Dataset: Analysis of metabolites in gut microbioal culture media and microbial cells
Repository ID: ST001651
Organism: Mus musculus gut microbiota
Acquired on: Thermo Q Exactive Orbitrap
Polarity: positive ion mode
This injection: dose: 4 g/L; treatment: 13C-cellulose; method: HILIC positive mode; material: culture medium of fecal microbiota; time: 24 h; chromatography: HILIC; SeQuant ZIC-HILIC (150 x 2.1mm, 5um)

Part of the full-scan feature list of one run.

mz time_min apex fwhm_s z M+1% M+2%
428.2493 7.27 1.1e6 17 - - -
229.1292 7.27 1.0e6 11 - - -
157.0971 7.27 1.0e6 29 - - -
196.0830 7.27 7.6e5 14 - - -
152.0705 7.27 6.1e5 29 - - -
113.0348 7.27 5.9e5 19 - - -
136.0869 7.27 5.6e5 16 - - -
256.2014 7.27 5.3e5 26 - - -
315.1111 7.27 5.1e5 23 - - -
163.1067 7.32 6.0e5 16 - - -
189.0868 7.34 1.9e6 14 - - -
352.1338 7.34 8.7e5 11 - - -
265.0737 7.34 8.1e5 27 - - -
158.0852 7.34 7.8e5 10 - - -
143.0451 7.34 7.8e5 17 - - -
263.0548 7.34 5.0e5 24 - - -
115.0505 7.37 4.1e6 11 - - -
265.0650 7.37 3.3e6 29 - - -
268.0633 7.37 1.5e6 16 - - -
152.0566 7.37 1.2e6 14 - - -
289.0847 7.37 1.1e6 20 - - -
527.2642 7.37 8.8e5 21 - - -
142.0863 7.37 8.6e5 14 - - -
164.0453 7.37 6.7e5 17 - - -
190.1435 7.37 6.5e5 17 - - -
315.1446 7.37 5.3e5 16 - - -
539.1648 7.37 4.9e5 11 - - -
225.1346 7.37 4.9e5 10 - - -
74.0971 7.39 4.4e6 33 - - -
119.0493 7.39 4.2e6 4 - - -
717.2853 7.39 2.0e6 27 1 44 -
455.2125 7.39 1.6e6 17 1 22 -
615.2793 7.39 1.6e6 40 - - -
318.1290 7.39 1.3e6 24 - - -
307.1816 7.39 9.3e5 16 - - -
280.1291 7.39 8.9e5 11 - - -
369.1997 7.39 8.9e5 14 - - -
219.0795 7.39 8.7e5 23 - - -
284.0985 7.39 8.0e5 13 - - -
254.6290 7.39 6.1e5 10 - - -
164.0860 7.39 5.6e5 13 - - -
234.1333 7.39 5.4e5 23 - - -
211.1075 7.42 2.3e6 31 1 11 -
159.0895 7.42 1.6e6 14 - - -
246.1441 7.42 1.2e6 20 - - -
165.0656 7.42 9.7e5 10 - - -
274.1756 7.42 8.6e5 20 - - -
156.0768 7.42 8.0e5 24 - - -
112.0872 7.42 7.5e5 11 - - -
120.0931 7.42 5.4e5 9 - - -
178.1072 7.42 5.2e5 10 - - -
316.1973 7.44 5.6e5 13 - - -
386.7078 7.44 4.9e5 14 - - -
250.0931 7.46 1.1e6 24 - - -
254.1495 7.46 1.1e6 17 - - -
126.0914 7.46 1.0e6 36 - - -
64.7020 7.46 8.7e5 10 - - -
212.1030 7.46 8.2e5 14 - - -
616.2828 7.46 6.0e5 27 - - -
141.0658 7.49 4.0e6 14 1 9 -
526.2610 7.49 3.0e6 20 - - -
189.0691 7.49 2.6e6 24 - - -
235.1185 7.49 1.2e6 7 - - -
182.1456 7.49 8.5e5 10 - - -
291.0463 7.49 6.4e5 26 - - -
261.1227 7.49 6.2e5 21 - - -
341.1814 7.49 6.0e5 44 - - -
357.2488 7.49 5.4e5 24 - - -
358.2159 7.49 5.3e5 13 - - -
589.2815 7.51 4.6e6 16 1 27 -
360.6865 7.51 3.8e6 19 2 42 -
300.1661 7.53 1.3e6 16 - - -
248.0947 7.53 1.2e6 17 - - -
272.1600 7.53 8.4e5 21 - - -
250.1013 7.53 5.1e5 7 - - -
326.1704 7.53 4.9e5 17 - - -
343.2333 7.56 4.0e6 37 - - -
357.2126 7.56 2.7e6 19 - - -
255.1447 7.56 1.9e6 44 - - -
134.0601 7.56 1.7e6 26 - - -
280.1386 7.56 1.6e6 33 - - -
223.1074 7.56 1.6e6 20 - - -
182.0150 7.56 1.5e6 7 - - -
494.3075 7.56 1.3e6 21 - - -
213.1230 7.56 1.3e6 23 - - -
165.0468 7.56 1.1e6 17 - - -
232.1652 7.56 1.1e6 16 - - -
241.1292 7.56 1.0e6 20 - - -
286.1066 7.56 8.5e5 9 - - -
135.0677 7.56 7.8e5 27 - - -
64.8135 7.56 6.8e5 6 - - -
182.1004 7.56 6.4e5 13 - - -
248.1510 7.56 4.9e5 19 - - -
261.0901 7.58 5.0e6 34 1 13 -
118.0653 7.58 2.8e6 23 - - -
263.6343 7.58 2.6e6 19 2 28 -
243.0795 7.58 2.5e6 24 - - -
291.6654 7.58 2.5e6 16 2 26 -
331.1605 7.58 2.3e6 19 - - -
720.3661 7.58 1.6e6 14 1 38 -
